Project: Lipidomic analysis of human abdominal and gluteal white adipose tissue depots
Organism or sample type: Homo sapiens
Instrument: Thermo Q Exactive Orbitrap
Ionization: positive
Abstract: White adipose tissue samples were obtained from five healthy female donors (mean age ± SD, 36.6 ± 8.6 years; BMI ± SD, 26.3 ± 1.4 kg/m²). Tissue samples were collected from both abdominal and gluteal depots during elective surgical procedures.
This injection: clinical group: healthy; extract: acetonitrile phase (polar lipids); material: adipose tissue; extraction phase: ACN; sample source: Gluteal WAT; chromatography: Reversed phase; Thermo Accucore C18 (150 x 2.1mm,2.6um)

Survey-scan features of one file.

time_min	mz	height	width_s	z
31.95	991.805	6.9e4	48	-
31.95	537.396	5.8e4	19	-
32.00	546.833	3.8e5	486	-
32.00	354.895	3.7e5	513	-
32.00	257.100	8.2e4	1098	-
32.00	255.196	6.3e4	40	-
32.00	359.859	5.8e4	48	-
32.04	385.155	1.8e5	649	-
32.04	267.173	1.5e5	1251	-
32.04	647.385	1.2e5	572	-
32.09	864.766	4.7e5	37	1
32.09	876.802	4.4e5	11	1
32.09	892.797	4.1e5	11	1
32.09	866.781	3.7e5	21	1
32.09	890.783	3.5e5	11	1
32.09	848.771	3.4e5	11	1
32.09	878.745	2.8e5	11	1
32.09	836.735	2.6e5	16	-
32.09	419.248	2.6e5	756	-
32.09	838.751	2.6e5	29	1
32.09	878.816	2.6e5	11	-
32.09	862.752	2.2e5	13	-
32.09	881.762	1.7e5	13	-
32.09	905.762	1.7e5	11	-
32.09	888.767	1.6e5	204	-
32.09	855.743	1.6e5	11	-
32.09	876.739	1.5e5	53	-
32.09	825.775	1.4e5	88	-
32.09	796.740	1.4e5	61	-
32.09	820.780	1.3e5	223	-
32.09	551.505	1.1e5	614	-
32.09	478.179	8.7e4	598	-
32.09	325.238	6.8e4	37	-
32.09	614.904	6.8e4	82	-
32.09	683.603	6.6e4	19	-
32.09	303.290	6.4e4	27	-
32.09	585.478	6.2e4	21	-
32.09	657.587	6.0e4	32	-
32.09	497.832	5.9e4	32	-
32.13	328.082	2.6e5	716	-
